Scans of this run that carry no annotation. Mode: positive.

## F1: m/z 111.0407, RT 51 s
TOP (> 50 %):
88.023
HIGH (15–50 %):
78.002 81.090 90.011 96.008 97.026 98.009 99.014 100.014 111.042
MID (4–15 %):
87.001 94.037 97.133 97.864 105.847 106.017

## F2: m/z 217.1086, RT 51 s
TOP (> 50 %):
217.106
HIGH (15–50 %):
157.089 203.024
MID (4–15 %):
93.075 107.081 125.099 142.147 153.094 161.037 170.089 171.100 174.956 176.066 187.010 199.107 205.039 209.069 211.016

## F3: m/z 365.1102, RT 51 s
TOP (> 50 %):
203.054 365.111
HIGH (15–50 %):
167.065 168.021 181.041 187.024 216.143 226.122 233.103 237.045 251.161 305.167 311.124 319.076 321.152 323.943 337.208 345.100

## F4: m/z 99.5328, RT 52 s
TOP (> 50 %):
88.023
HIGH (15–50 %):
79.015 82.070 87.001 87.995 97.007 97.992

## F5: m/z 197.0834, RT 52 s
TOP (> 50 %):
197.081
HIGH (15–50 %):
110.063 113.943 116.964 118.053 132.005 137.063 139.076 149.099 150.011 151.039 151.105 154.968 155.961 157.031 158.001 176.989 187.025

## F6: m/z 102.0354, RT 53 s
TOP (> 50 %):
79.018 88.023 97.028
HIGH (15–50 %):
80.016 84.960 91.024 100.030
MID (4–15 %):
90.886 96.073 99.884

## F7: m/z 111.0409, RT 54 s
TOP (> 50 %):
78.994 79.016 88.021 91.028 97.019 100.030 111.043
HIGH (15–50 %):
98.010 100.012

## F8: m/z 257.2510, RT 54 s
TOP (> 50 %):
161.980 181.097 200.096 224.032 234.006 248.157 257.250
HIGH (15–50 %):
97.030 99.080 123.046 126.100 167.070 190.955 205.045 208.016 224.067 227.128 255.068

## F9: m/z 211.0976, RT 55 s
TOP (> 50 %):
211.097
HIGH (15–50 %):
130.962 143.992 169.948 170.039 185.018 187.115 200.042 201.041 202.061 205.036 209.052
MID (4–15 %):
125.983 131.996 149.062 153.055 161.024 182.033

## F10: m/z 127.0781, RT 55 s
TOP (> 50 %):
84.961 127.075
HIGH (15–50 %):
81.068 87.030 96.030 99.080 102.975 109.025 110.008 116.038 123.035

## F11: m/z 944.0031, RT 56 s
TOP (> 50 %):
944.000
HIGH (15–50 %):
181.044 305.884 311.152 365.112 454.933 497.484 527.038 533.965 534.572 556.122 556.953 558.179 686.987 803.896 814.988 846.802 925.719

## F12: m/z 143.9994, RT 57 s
TOP (> 50 %):
125.986 127.075 143.997
HIGH (15–50 %):
84.962 99.084 104.008 117.981 125.056 126.996 127.957 133.977
MID (4–15 %):
85.060 102.969 112.988 122.022 125.116 128.828

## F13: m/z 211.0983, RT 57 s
TOP (> 50 %):
191.041 211.095
HIGH (15–50 %):
100.038 102.961 113.058 119.020 125.987 137.018 137.037 149.055 150.060 152.078 153.054 161.054 181.081 183.058 189.128 192.129

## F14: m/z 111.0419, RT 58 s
TOP (> 50 %):
86.999 88.004 88.026 90.005 91.024 97.009 97.031 100.012 109.067 111.043
HIGH (15–50 %):
78.000 79.016 84.958 90.865 99.013 100.036 106.012

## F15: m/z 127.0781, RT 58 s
TOP (> 50 %):
84.959 127.076
HIGH (15–50 %):
85.064 97.068 99.003 99.086 109.034 109.067 110.012 115.035 116.034 117.022
MID (4–15 %):
103.862 114.042

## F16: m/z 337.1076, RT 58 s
TOP (> 50 %):
154.095 159.975 174.106 202.066 205.053 227.014 233.109 234.990 242.097 254.039 277.172 281.172 286.069 303.078 315.046 325.115 334.906 335.128

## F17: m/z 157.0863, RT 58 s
TOP (> 50 %):
157.085
HIGH (15–50 %):
105.041 106.986 107.072 112.089 113.088 113.970 124.030 127.074 134.067 135.008 139.118 143.030 146.045
MID (4–15 %):
123.982

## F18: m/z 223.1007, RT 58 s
TOP (> 50 %):
120.081 160.041 161.095 165.054 181.041 182.980 195.025 201.170 206.052
HIGH (15–50 %):
137.963 141.962 143.114 153.034 157.973 183.095 192.054 202.069 207.065

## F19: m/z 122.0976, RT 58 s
TOP (> 50 %):
90.020 91.027 104.012 105.068 122.098
HIGH (15–50 %):
82.876 88.026 102.032 103.884 111.040

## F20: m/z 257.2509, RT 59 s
TOP (> 50 %):
220.093 257.248
HIGH (15–50 %):
99.124 112.044 113.068 123.081 173.031 181.191 195.056 202.995 219.011 220.140 222.144 226.116 233.069 234.070 239.139 244.979

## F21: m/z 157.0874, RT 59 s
TOP (> 50 %):
83.086 106.992 115.047 124.976 132.046 139.075 139.967 145.041
HIGH (15–50 %):
95.047 98.973 113.056
MID (4–15 %):
100.071

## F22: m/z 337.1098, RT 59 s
TOP (> 50 %):
337.105
HIGH (15–50 %):
122.101 158.952 169.101 204.094 217.104 228.062 253.237 275.069 279.040 291.884 293.174 305.017 313.223 315.014 318.326 323.059 335.216

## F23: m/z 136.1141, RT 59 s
TOP (> 50 %):
136.111
HIGH (15–50 %):
117.038 117.958 119.082 124.042 126.040 128.000
MID (4–15 %):
95.012 114.089

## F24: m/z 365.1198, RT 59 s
TOP (> 50 %):
235.037 235.070 365.114
HIGH (15–50 %):
87.101 185.037 186.994 208.065 233.078 237.020 241.002 241.948 243.107 247.083 291.069 293.045 308.699 309.059 339.254

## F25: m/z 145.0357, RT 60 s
TOP (> 50 %):
84.960 104.012 122.021 126.040 127.074 128.014 128.036 134.053
HIGH (15–50 %):
85.027 97.103 99.970 102.970 110.979 113.064 122.037 123.050 125.987 137.051

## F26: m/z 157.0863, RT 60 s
TOP (> 50 %):
157.085
MID (4–15 %):
85.068 97.070 106.990 111.015 111.065 115.963 116.032 129.022 138.036 139.006 140.023 141.097 154.075 155.045
LOW (≤ 4 %):
135.022

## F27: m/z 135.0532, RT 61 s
TOP (> 50 %):
89.058 110.031 113.028 113.062 114.006 135.053
HIGH (15–50 %):
117.960

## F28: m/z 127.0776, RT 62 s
TOP (> 50 %):
109.062 127.076
HIGH (15–50 %):
84.957 84.972 85.042 89.045 99.080 105.043 109.031 114.091 116.977 117.052 117.983
MID (4–15 %):
115.989 124.030

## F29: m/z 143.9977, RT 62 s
TOP (> 50 %):
84.959 97.990 109.068 122.019 127.077 143.998
HIGH (15–50 %):
79.053 89.026 90.944 104.008 115.967 116.972 117.982 125.062 125.982 126.890 126.987 134.983

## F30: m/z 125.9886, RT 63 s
TOP (> 50 %):
81.077 83.051 84.962 97.994 99.083 106.023 106.990 107.004 109.063
HIGH (15–50 %):
85.059 104.974 111.042 115.045
MID (4–15 %):
114.019

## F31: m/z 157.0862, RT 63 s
TOP (> 50 %):
157.084
HIGH (15–50 %):
93.073 95.049 95.975 112.049 128.030 129.020 133.057 135.029 137.020
MID (4–15 %):
94.037 112.078 123.148 126.967 139.114 141.085 155.013
LOW (≤ 4 %):
133.034

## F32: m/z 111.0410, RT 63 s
TOP (> 50 %):
79.019 91.028 97.031 100.012
HIGH (15–50 %):
81.931 93.038 97.007 98.012 99.013 99.106 100.034 102.039 109.017 111.041
MID (4–15 %):
88.030 91.909 101.938 101.954

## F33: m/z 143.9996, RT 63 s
TOP (> 50 %):
127.077
HIGH (15–50 %):
81.072 97.062 99.076 104.010 105.041 122.020 125.985 126.973 127.041 133.050 143.997
MID (4–15 %):
84.961 102.973 108.961 117.962 118.961 138.982

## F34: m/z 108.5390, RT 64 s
TOP (> 50 %):
77.996 90.946
HIGH (15–50 %):
77.907

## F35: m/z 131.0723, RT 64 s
TOP (> 50 %):
102.985 108.026 112.015 113.062 113.965 114.105 128.061
HIGH (15–50 %):
111.031
MID (4–15 %):
113.915

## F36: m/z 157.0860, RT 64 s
TOP (> 50 %):
157.084
HIGH (15–50 %):
111.085 117.018 137.023 138.045 139.995 143.023
MID (4–15 %):
92.921 95.049 97.993 99.007 106.990 109.025 112.087 117.947 136.037 139.116 155.050

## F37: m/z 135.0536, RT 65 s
TOP (> 50 %):
115.967 135.053
HIGH (15–50 %):
86.099 88.964 91.053 97.992 106.070 112.028 113.064 116.008 117.089 117.971 118.946 121.086 126.993
MID (4–15 %):
119.117

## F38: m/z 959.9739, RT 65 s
TOP (> 50 %):
959.965
HIGH (15–50 %):
343.095 431.779 442.476 473.560 530.013 544.464 590.035 658.664 696.976 750.611 775.049 775.088 827.078 849.011 900.151 940.980 941.957

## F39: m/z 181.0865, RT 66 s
TOP (> 50 %):
181.083
HIGH (15–50 %):
81.075 97.969 109.048 111.077 123.044 137.025 138.959 139.963 143.999 145.925 156.137 157.054 158.972 159.977 165.048 169.031 171.988

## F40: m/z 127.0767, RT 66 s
TOP (> 50 %):
127.076
HIGH (15–50 %):
81.066 84.961 85.958 86.010 97.066 99.079 102.989 109.023
MID (4–15 %):
85.060 97.992 101.879 110.010 115.030 124.052
LOW (≤ 4 %):
119.866

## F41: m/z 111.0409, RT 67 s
TOP (> 50 %):
88.023
HIGH (15–50 %):
79.017 82.017 87.003 88.008 89.000 92.948 94.968 97.030 100.008 102.973
MID (4–15 %):
99.882

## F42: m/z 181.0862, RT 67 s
TOP (> 50 %):
181.085
HIGH (15–50 %):
95.971 97.969 113.965 115.976 128.934 137.065 138.069 141.960 158.033 158.972 159.065 159.968 161.973 162.008 165.019 165.053 165.085

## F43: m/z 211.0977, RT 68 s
TOP (> 50 %):
84.959 93.036 125.984 142.023 193.126 209.044 211.095
HIGH (15–50 %):
101.964 107.089 130.007 143.998 149.060 155.032 162.028 167.075 175.021 186.967 208.045

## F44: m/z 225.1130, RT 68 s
TOP (> 50 %):
95.115 113.963 137.025 143.959 156.030 161.969 173.055 200.970 209.162 212.028
HIGH (15–50 %):
99.970 127.975 135.124 143.002 166.048 183.063 193.037 196.077

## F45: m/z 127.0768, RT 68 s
TOP (> 50 %):
84.959 99.082 109.066 127.075
HIGH (15–50 %):
84.081 85.947 108.984 110.007 114.044 115.028 115.075 117.037
MID (4–15 %):
76.992 114.061

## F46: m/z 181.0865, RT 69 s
TOP (> 50 %):
141.962 181.083
HIGH (15–50 %):
97.972 119.977 131.971 137.027 139.962 159.971 160.043 165.095 166.056 171.037
MID (4–15 %):
99.079 109.067 113.959 132.104 143.958 145.010

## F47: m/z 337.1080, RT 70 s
TOP (> 50 %):
337.108
HIGH (15–50 %):
81.875 116.977 181.087 183.109 198.187 207.113 209.087 213.079 223.166 246.074 271.955 294.895 294.963 301.963 314.944 319.068 335.222

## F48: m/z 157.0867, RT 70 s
TOP (> 50 %):
137.024
HIGH (15–50 %):
93.071 97.031 97.989 106.990 116.001 130.015 136.046 154.085 157.087
MID (4–15 %):
112.139 121.069 139.013 139.856

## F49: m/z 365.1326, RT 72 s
TOP (> 50 %):
82.026 149.013 177.025 185.045 203.057 206.103 225.016 241.054 247.020 281.049 300.116 321.151 326.128 331.223 337.215 337.807 343.084 361.248

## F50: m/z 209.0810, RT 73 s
TOP (> 50 %):
209.078
HIGH (15–50 %):
125.986 133.089 143.997 146.944 149.060 149.091 152.049 164.038 164.993 166.957 168.072 168.953 181.915 193.123 206.035
MID (4–15 %):
185.048 186.969

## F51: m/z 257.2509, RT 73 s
TOP (> 50 %):
257.250
HIGH (15–50 %):
98.977 108.092 117.069 125.092 136.118 137.023 177.057 226.080 229.073 233.039 234.067 236.050 236.133 237.082 238.027 248.992 249.039

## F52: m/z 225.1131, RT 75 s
TOP (> 50 %):
184.990 225.112
HIGH (15–50 %):
93.075 109.061 116.981 139.111 140.996 145.003 157.084 160.911 161.971 165.060 179.977 181.076 201.055 203.095 207.088 214.047

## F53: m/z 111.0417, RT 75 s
TOP (> 50 %):
88.024 91.028 91.087 99.010 99.035 100.026
HIGH (15–50 %):
77.998 79.015 87.004 88.006 88.998 97.005 97.027 100.012 107.017 109.019 109.040
MID (4–15 %):
106.014

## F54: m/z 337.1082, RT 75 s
TOP (> 50 %):
337.106
HIGH (15–50 %):
85.042 152.137 157.081 167.027 177.057 204.134 205.136 221.154 234.948 258.022 278.233 297.028 297.065 335.183
MID (4–15 %):
171.058 295.014 333.036

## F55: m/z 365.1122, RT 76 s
TOP (> 50 %):
131.085 159.988 168.070 185.053 188.972 201.083 204.054 209.088 223.100 230.125 233.072 244.055 252.041 270.104 285.077 317.091 341.234 363.252

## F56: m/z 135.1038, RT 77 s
TOP (> 50 %):
89.059 135.101
HIGH (15–50 %):
87.002 89.075 115.077 116.083 116.931 117.093 118.081 123.037

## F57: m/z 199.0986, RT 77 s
TOP (> 50 %):
199.095
HIGH (15–50 %):
84.958 95.048 97.066 127.870 130.069 140.040 144.984 149.055 151.029 152.041 159.055 163.078 163.957 169.992 170.044 170.995 182.961

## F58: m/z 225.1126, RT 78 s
TOP (> 50 %):
143.960 184.987 225.112
HIGH (15–50 %):
107.087 117.975 137.060 151.113 162.977 177.060 184.961 185.086 189.134 191.052 194.101 201.046 203.018 207.145 215.091

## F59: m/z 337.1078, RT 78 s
TOP (> 50 %):
337.105
HIGH (15–50 %):
111.117 145.046 153.049 157.096 207.073 207.979 209.048 225.040 250.070 258.086 279.989 291.062 313.005 315.001 319.165 331.212 335.190

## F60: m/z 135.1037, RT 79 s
TOP (> 50 %):
89.060 117.091 124.026 135.105
HIGH (15–50 %):
88.019 93.025 97.990 117.956 121.058 127.002 129.029

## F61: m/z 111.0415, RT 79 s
TOP (> 50 %):
88.021 97.030 100.011 100.030
HIGH (15–50 %):
79.017 87.000 88.006 91.016 98.006 99.880 101.877 111.042

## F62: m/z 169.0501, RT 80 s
TOP (> 50 %):
169.047
HIGH (15–50 %):
84.959 95.053 103.026 107.960 110.008 113.942 125.059 126.998 138.050 140.068 141.021 144.979 144.996 146.038 147.057 150.118 161.042

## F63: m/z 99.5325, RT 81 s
TOP (> 50 %):
79.018 88.009 97.010
HIGH (15–50 %):
96.018 97.031
MID (4–15 %):
88.867

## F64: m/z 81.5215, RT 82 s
TOP (> 50 %):
79.017
HIGH (15–50 %):
79.074 79.519
MID (4–15 %):
79.286

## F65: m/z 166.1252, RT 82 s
TOP (> 50 %):
143.997 148.113 166.123
HIGH (15–50 %):
81.068 84.960 103.971 107.083 115.056 125.991 141.033 147.069 149.125 154.033 162.005
MID (4–15 %):
139.071 146.052 149.103 164.069

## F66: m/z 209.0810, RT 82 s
TOP (> 50 %):
209.079
HIGH (15–50 %):
97.102 123.086 125.984 127.067 136.074 146.098 154.998 156.073 167.073 175.124 189.073
MID (4–15 %):
141.976 167.019 168.961 177.053 185.048 191.175

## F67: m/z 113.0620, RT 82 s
TOP (> 50 %):
113.060
HIGH (15–50 %):
89.000 96.079 105.037 110.014

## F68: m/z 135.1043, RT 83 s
TOP (> 50 %):
135.101
HIGH (15–50 %):
89.061 95.051 117.094
MID (4–15 %):
74.876 90.064 90.081 107.074 115.965 117.964 129.049 132.036
LOW (≤ 4 %):
78.939

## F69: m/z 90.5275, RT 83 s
TOP (> 50 %):
79.016 88.024
HIGH (15–50 %):
79.061 88.043
MID (4–15 %):
79.097
LOW (≤ 4 %):
84.958

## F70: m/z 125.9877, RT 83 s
TOP (> 50 %):
84.958 97.029 99.080 106.016 115.028 120.025 121.984 124.048
HIGH (15–50 %):
95.048 97.990 108.986 116.008

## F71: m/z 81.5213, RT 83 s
TOP (> 50 %):
79.017
HIGH (15–50 %):
78.517

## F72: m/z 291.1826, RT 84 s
TOP (> 50 %):
157.084
HIGH (15–50 %):
87.043 121.063 152.081 158.094 172.080 198.082 198.106 202.061 245.020 268.011 282.143
MID (4–15 %):
174.911 187.024 203.058 221.072 243.741 250.054

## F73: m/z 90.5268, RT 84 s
TOP (> 50 %):
79.018 88.022
HIGH (15–50 %):
78.998 87.950 88.002 88.064

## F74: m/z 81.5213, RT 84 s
TOP (> 50 %):
79.016 79.240

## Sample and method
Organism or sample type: Homo sapiens
Instrument: maXis
Run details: material: phone surface swab; extract: ethanol-water (1:1); method: maXis Impact, ESI positive; time: 4 months after first collection (Time2)
Title: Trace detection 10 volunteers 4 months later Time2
